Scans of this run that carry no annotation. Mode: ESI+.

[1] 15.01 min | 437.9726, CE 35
Ion m/z	norm. int.
321.133	2
393.972	100
419.043	15
420.016	5

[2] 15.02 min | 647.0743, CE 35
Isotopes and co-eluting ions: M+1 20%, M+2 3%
Ion m/z	norm. int.
420.877	7
439.218	44
440.054	100
455.076	35
456.131	48
469.056	6
518.252	6
586.035	4
629.643	6

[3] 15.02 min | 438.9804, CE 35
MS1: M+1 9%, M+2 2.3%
Ion m/z	norm. int.
305.007	3
333.064	7
377.110	4
394.025	49
395.029	5
402.975	10
420.938	100

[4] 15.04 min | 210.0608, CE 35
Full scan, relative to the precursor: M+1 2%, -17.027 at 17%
Ion m/z	norm. int.
174.997	6
192.887	100

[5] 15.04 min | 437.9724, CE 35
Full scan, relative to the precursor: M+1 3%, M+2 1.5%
Ion m/z	norm. int.
263.013	2
393.988	100
419.013	16
419.996	6

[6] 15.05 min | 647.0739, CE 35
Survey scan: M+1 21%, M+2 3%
Ion m/z	norm. int.
301.311	9
394.248	5
436.321	8
439.022	100
440.025	52
455.198	29
456.146	67
457.199	8
474.333	5
517.018	6
562.007	5
629.543	19
630.476	5

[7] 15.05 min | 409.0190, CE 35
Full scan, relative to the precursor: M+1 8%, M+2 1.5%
Ion m/z	norm. int.
274.969	3
319.062	13
347.139	8
363.061	7
373.014	4
391.011	100

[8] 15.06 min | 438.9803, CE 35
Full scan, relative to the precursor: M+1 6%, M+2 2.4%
Ion m/z	norm. int.
305.017	3
314.952	2
333.136	6
377.043	5
393.994	53
395.064	7
403.029	9
420.935	100

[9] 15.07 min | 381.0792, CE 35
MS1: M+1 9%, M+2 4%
Ion m/z	norm. int.
161.905	9
178.999	32
200.978	96
201.931	10
215.883	6
219.028	100
233.956	5
245.196	5
251.068	52
252.006	4
292.152	4
305.150	23
319.011	8
336.097	25
337.201	7
345.225	5
362.185	23
363.130	32

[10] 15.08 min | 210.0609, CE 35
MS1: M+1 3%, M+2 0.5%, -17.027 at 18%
Ion m/z	norm. int.
175.000	6
192.876	100

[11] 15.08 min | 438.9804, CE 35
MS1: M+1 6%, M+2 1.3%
Ion m/z	norm. int.
304.947	3
333.024	7
377.046	5
394.044	57
395.092	5
403.012	10
420.948	100

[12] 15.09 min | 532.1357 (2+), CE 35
Ion m/z	norm. int.
163.935	8
195.061	21
282.315	31
324.916	14
350.762	9
362.076	100
396.995	17
402.979	9
436.582	10
437.214	9
439.140	14
475.629	24
487.243	21
505.642	13
516.387	11
646.614	19
647.869	50
663.795	29

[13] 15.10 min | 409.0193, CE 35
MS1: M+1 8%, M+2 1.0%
Ion m/z	norm. int.
275.059	3
319.091	12
347.050	8
363.076	7
373.086	4
391.026	100

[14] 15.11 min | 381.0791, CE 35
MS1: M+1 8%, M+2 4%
Ion m/z	norm. int.
162.019	9
179.047	20
200.998	100
219.014	100
233.014	3
234.050	4
251.158	52
252.218	8
291.116	6
305.191	20
306.328	5
321.247	3
334.093	4
336.058	15
345.097	5
362.332	30
363.062	26
371.793	5

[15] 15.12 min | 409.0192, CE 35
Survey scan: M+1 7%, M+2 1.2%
Ion m/z	norm. int.
275.031	3
319.017	11
347.076	8
362.965	7
373.164	3
391.022	100

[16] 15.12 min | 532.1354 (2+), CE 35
Ion m/z	norm. int.
219.377	30
280.488	48
362.323	50
417.326	25
440.359	23
455.070	26
504.471	20
514.509	58
646.908	100
647.900	75
662.687	73
663.954	40
854.853	35

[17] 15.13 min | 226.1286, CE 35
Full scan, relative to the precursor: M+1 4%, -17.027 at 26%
Ion m/z	norm. int.
180.042	3
208.216	11
208.856	100

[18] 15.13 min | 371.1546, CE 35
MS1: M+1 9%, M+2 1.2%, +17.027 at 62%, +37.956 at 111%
Ion m/z	norm. int.
132.950	28
236.952	6
255.300	11
258.061	6
261.229	10
265.251	15
269.146	7
279.118	34
283.011	14
309.336	9
310.317	13
327.167	9
342.416	36
343.742	6
352.249	100
353.204	63

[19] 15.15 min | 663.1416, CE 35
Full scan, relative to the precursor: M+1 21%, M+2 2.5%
Ion m/z	norm. int.
437.138	6
455.111	100

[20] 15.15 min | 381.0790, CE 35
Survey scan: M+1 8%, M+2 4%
Ion m/z	norm. int.
162.012	14
179.085	16
201.010	95
219.052	100
233.198	13
251.172	71
256.793	2
277.043	3
285.232	2
292.008	4
293.019	2
305.212	24
308.354	5
334.263	4
335.931	7
345.022	4
362.239	14
363.005	31

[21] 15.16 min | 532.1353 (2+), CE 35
Ion m/z	norm. int.
248.195	29
281.124	25
282.364	29
309.110	29
340.935	17
362.295	73
370.756	44
399.490	19
401.961	19
404.234	32
428.232	54
452.132	31
455.368	27
471.221	25
510.232	32
514.407	25
646.817	48
647.988	100

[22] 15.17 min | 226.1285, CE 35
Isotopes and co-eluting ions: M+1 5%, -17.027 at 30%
Ion m/z	norm. int.
162.899	10
180.019	5
208.958	100

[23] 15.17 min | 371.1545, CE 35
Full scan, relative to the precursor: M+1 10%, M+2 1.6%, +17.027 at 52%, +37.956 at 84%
Ion m/z	norm. int.
133.019	81
175.093	31
177.023	87
221.185	59
264.793	15
309.223	15
315.150	20
324.256	95
325.221	38
327.199	51
353.398	100

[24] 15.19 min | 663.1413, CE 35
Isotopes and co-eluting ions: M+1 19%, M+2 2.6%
Ion m/z	norm. int.
437.103	5
455.114	100

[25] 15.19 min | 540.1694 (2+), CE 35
Ion m/z	norm. int.
449.978	53
522.523	58
523.432	100

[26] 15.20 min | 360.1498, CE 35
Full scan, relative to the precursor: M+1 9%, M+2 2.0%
Ion m/z	norm. int.
105.973	5
149.024	3
180.207	7
198.137	3
239.057	4
241.970	5
255.286	3
270.337	3
288.967	6
306.768	2
324.796	86
342.755	100

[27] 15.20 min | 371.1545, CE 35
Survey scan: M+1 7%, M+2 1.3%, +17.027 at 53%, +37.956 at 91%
Ion m/z	norm. int.
132.981	89
175.934	7
177.155	85
177.905	18
186.824	11
189.235	11
219.886	18
264.898	20
289.137	28
311.280	14
327.343	26
329.004	20
352.224	100
353.415	100
355.963	17

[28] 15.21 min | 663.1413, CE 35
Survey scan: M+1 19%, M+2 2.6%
Ion m/z	norm. int.
318.888	2
321.677	4
338.275	3
347.117	3
349.232	4
380.817	5
437.930	4
455.147	100
456.165	100
517.497	2
524.097	3
556.019	3
573.858	3
619.842	3
645.462	7

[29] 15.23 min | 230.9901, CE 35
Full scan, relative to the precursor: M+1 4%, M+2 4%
Ion m/z	norm. int.
71.014	36
85.876	23
141.979	94
152.081	36
167.989	23
187.007	63
212.130	78
213.092	100

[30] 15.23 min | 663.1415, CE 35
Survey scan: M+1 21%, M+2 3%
Ion m/z	norm. int.
437.065	7
455.057	100

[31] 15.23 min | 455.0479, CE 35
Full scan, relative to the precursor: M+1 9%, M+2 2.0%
Ion m/z	norm. int.
307.103	2
319.125	3
349.156	16
351.190	3
393.065	8
419.065	12
437.073	100

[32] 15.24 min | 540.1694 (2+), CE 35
Ion m/z	norm. int.
378.951	45
436.423	41
450.221	49
496.342	100
521.765	63
522.775	54

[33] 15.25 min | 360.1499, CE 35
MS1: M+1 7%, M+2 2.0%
Ion m/z	norm. int.
106.129	5
144.992	3
180.129	2
258.881	2
264.719	3
276.893	4
283.244	2
288.907	8
298.353	2
314.243	3
324.911	38
328.307	3
341.405	100
342.731	44

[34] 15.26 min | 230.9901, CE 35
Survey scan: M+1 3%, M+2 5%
Ion m/z	norm. int.
158.911	15
169.151	13
170.919	45
183.157	22
185.123	16
187.147	18
189.242	20
212.877	100
215.997	34

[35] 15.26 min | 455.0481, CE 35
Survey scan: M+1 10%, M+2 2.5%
Ion m/z	norm. int.
319.102	3
349.116	15
351.095	3
391.163	2
393.061	8
409.063	3
419.122	12
437.024	100

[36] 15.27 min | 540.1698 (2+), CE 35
Ion m/z	norm. int.
221.157	100
284.138	43
306.110	38
442.934	33
449.928	33
466.716	76
522.368	81

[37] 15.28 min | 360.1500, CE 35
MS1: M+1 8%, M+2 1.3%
Ion m/z	norm. int.
105.932	5
145.012	4
158.915	4
180.212	5
257.035	5
271.913	2
289.196	7
296.184	12
300.243	5
312.825	4
314.110	14
316.294	4
324.908	65
340.273	4
342.684	100

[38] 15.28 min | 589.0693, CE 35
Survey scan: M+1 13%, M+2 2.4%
Ion m/z	norm. int.
277.061	11
306.942	17
319.044	4
336.899	7
366.987	24
373.062	2
391.086	11
397.130	22
409.096	61
427.075	100
544.135	3
571.126	5

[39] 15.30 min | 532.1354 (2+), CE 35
Ion m/z	norm. int.
340.472	80
362.232	100
397.169	94
514.595	93

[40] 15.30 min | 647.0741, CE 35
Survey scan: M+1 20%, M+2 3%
Ion m/z	norm. int.
421.056	6
437.263	5
438.955	100
454.435	5
455.151	50

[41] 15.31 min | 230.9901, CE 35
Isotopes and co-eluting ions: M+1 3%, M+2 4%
Ion m/z	norm. int.
139.107	27
142.042	27
170.804	19
185.005	100
186.845	85
212.978	43

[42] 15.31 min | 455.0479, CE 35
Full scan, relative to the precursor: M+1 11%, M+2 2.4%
Ion m/z	norm. int.
262.998	2
307.002	2
319.082	3
321.079	2
349.094	17
351.144	3
393.088	7
409.141	2
419.146	12
437.024	100

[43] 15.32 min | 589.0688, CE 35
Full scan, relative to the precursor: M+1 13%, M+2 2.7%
Ion m/z	norm. int.
277.024	14
306.947	23
319.078	4
336.813	9
367.045	23
373.051	2
390.996	12
396.966	25
409.182	53
426.182	6
427.099	100
544.157	4
571.102	6

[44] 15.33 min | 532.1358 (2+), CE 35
Ion m/z	norm. int.
268.423	85
416.909	90
470.204	71
486.721	90
514.234	100

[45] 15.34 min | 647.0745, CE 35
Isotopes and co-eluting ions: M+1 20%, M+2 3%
Ion m/z	norm. int.
421.022	10
437.035	4
439.166	100
454.086	4
455.188	66

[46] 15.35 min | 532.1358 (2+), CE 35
Ion m/z	norm. int.
250.244	63
282.326	50
304.982	96
322.947	38
336.764	59
472.989	54
492.519	75
496.462	100
513.147	38
514.288	67

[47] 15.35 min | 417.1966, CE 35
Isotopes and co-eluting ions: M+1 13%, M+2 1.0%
Ion m/z	norm. int.
132.992	13
193.111	9
261.203	9
319.152	13
333.206	5
357.660	7
371.366	4
372.444	11
389.377	5
399.184	100

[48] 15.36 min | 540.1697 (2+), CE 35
Ion m/z	norm. int.
239.286	55
243.101	66
265.406	40
349.245	100
394.053	65
443.011	75
450.147	45
521.851	50
917.730	50

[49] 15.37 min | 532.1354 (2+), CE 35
Ion m/z	norm. int.
282.555	100
397.963	54

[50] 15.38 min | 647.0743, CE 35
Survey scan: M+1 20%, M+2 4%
Ion m/z	norm. int.
420.982	10
436.951	2
438.166	8
439.027	100
455.084	54

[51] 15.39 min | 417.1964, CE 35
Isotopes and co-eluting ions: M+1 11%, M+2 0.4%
Ion m/z	norm. int.
125.070	7
134.857	4
168.824	3
177.174	5
209.011	3
230.943	6
283.299	6
285.336	8
287.278	7
296.997	9
354.881	4
356.997	9
371.460	14
373.113	3
376.170	7
381.845	6
398.156	21
399.278	100

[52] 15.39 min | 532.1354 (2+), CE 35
Ion m/z	norm. int.
282.017	50
283.632	55
296.439	100
341.084	55
362.315	56
400.091	35
404.401	50
415.404	36
469.019	40
514.667	45

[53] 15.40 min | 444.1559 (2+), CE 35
Ion m/z	norm. int.
232.192	14
233.146	8
264.169	11
271.263	6
282.168	8
288.341	7
315.143	10
328.525	17
331.370	13
339.956	100
344.663	14
345.890	9
357.484	6
382.092	9
397.868	12
399.152	7
416.309	7
425.831	31

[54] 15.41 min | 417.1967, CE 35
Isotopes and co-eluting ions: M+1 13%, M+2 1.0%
Ion m/z	norm. int.
220.025	7
220.846	12
243.161	13
261.309	10
297.210	9
313.361	8
354.074	22
358.817	18
371.117	28
372.362	9
373.214	10
387.320	14
397.905	12
399.348	100

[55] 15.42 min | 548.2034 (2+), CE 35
Ion m/z	norm. int.
263.307	18
281.161	23
296.368	8
297.754	7
309.359	100
310.423	24
311.275	7
327.447	14
362.290	8
386.324	17
394.107	18
424.022	9
441.254	10
450.109	28
478.546	9
483.313	8
515.192	16
529.234	11

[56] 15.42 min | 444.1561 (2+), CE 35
Ion m/z	norm. int.
159.291	19
177.635	20
242.109	14
265.129	16
338.242	13
339.870	70
346.462	14
353.934	12
356.720	12
365.802	14
369.478	20
379.991	12
398.350	19
400.188	49
425.269	39
426.125	100
427.107	19

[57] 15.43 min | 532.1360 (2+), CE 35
Ion m/z	norm. int.
187.911	41
282.452	100
311.220	64
327.404	52
364.699	56
487.846	44
504.179	64

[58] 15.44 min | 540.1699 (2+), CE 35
Ion m/z	norm. int.
255.262	69
318.080	45
361.924	50
369.693	100
411.380	41
458.041	45
462.025	46
522.625	41
532.458	64

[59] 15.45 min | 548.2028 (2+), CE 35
Ion m/z	norm. int.
264.688	12
281.155	14
295.982	10
296.808	16
302.408	12
309.421	100
310.691	13
377.752	16
415.404	16
427.067	46
443.616	11
450.014	31
502.136	30
512.714	14

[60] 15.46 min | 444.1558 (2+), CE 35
Ion m/z	norm. int.
152.278	11
304.512	23
323.955	14
340.230	90
341.168	21
346.210	16
382.025	56
397.998	12
425.551	51
426.195	100
427.214	12

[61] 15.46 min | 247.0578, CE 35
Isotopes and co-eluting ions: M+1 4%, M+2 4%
Ion m/z	norm. int.
86.023	11
98.963	6
155.127	4
156.102	7
163.133	4
167.067	3
169.105	8
172.935	14
177.950	4
185.960	5
186.956	10
201.080	33
201.931	5
203.104	16
219.006	6
228.069	6
229.100	100
230.863	14

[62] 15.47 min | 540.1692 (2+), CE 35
Ion m/z	norm. int.
158.132	54
363.248	85
478.579	100

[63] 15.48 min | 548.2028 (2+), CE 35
Ion m/z	norm. int.
296.598	7
297.251	5
309.308	6
310.224	3
314.546	3
340.105	45
361.823	5
377.133	4
401.179	3
425.011	2
443.970	100
449.707	5
450.836	7
452.340	3
503.317	10
508.543	8
530.127	6
531.137	8

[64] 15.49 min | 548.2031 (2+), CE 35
Ion m/z	norm. int.
157.002	26
223.264	48
281.285	31
296.746	19
297.629	15
306.469	13
309.386	84
345.517	18
362.049	53
376.289	35
396.214	16
441.009	21
449.825	71
501.837	27
504.013	31
510.904	16
529.920	100
725.769	24

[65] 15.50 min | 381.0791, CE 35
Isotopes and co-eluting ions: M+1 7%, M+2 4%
Ion m/z	norm. int.
149.163	2
162.091	5
179.019	14
200.998	100
218.941	73
233.051	4
245.079	2
251.132	27
305.058	11
305.904	3
321.160	3
336.044	25
337.374	5
338.347	2
343.910	3
345.000	7
362.277	16
363.151	22

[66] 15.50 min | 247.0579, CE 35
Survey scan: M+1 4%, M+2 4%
Ion m/z	norm. int.
85.014	5
85.957	10
96.954	4
104.984	5
133.091	5
149.031	6
151.070	4
173.036	26
187.006	10
200.990	18
203.036	7
229.097	100
230.081	9

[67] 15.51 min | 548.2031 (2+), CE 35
Ion m/z	norm. int.
236.102	7
249.305	4
283.689	3
309.341	10
310.330	8
340.069	40
340.813	4
342.036	7
356.240	4
362.020	4
376.394	5
407.157	4
443.244	15
443.965	100
450.040	9
499.979	6
503.380	7
530.244	10

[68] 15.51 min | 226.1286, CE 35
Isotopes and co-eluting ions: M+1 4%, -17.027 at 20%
Ion m/z	norm. int.
162.852	9
208.885	100

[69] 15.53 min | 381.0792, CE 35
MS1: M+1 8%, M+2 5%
Ion m/z	norm. int.
156.156	7
161.991	10
163.029	3
179.054	15
200.978	100
218.993	82
233.138	3
234.010	7
235.041	6
245.120	4
251.083	42
305.034	7
306.058	3
336.045	30
337.131	6
345.004	8
362.040	7
363.121	35

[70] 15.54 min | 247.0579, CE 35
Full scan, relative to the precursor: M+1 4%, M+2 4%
Ion m/z	norm. int.
85.936	17
130.871	9
166.978	7
183.086	8
190.055	9
201.105	27
219.099	15
226.258	6
229.128	100
230.195	6

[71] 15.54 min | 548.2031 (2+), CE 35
Ion m/z	norm. int.
296.594	3
309.386	12
340.040	35
356.196	2
391.128	4
424.880	2
426.363	5
443.891	100
449.761	3
452.197	3
470.992	3
479.682	4
481.488	3
502.616	2

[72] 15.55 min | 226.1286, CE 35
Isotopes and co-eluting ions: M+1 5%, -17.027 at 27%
Ion m/z	norm. int.
162.920	10
208.867	100

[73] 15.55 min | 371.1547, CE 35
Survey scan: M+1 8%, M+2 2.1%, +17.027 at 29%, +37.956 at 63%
Ion m/z	norm. int.
133.022	65
177.086	54
229.220	8
239.015	9
263.150	13
283.162	36
290.214	27
295.227	13
311.104	15
327.226	9
341.381	15
342.423	13
353.326	100
354.194	13

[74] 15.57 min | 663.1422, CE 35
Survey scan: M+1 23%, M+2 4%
Ion m/z	norm. int.
437.178	5
454.316	12
455.066	100

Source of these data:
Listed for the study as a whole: Petroselinum crispum, blank sample
Acquired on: LTQ-FT (Thermo Fisher Scientific)
Sample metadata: tissue: shoot; organism: Petroselinum crispum; cultivar: Paramount; treatment: cultivation shelf grown
Project: LC-MS analysis of parsley
Repository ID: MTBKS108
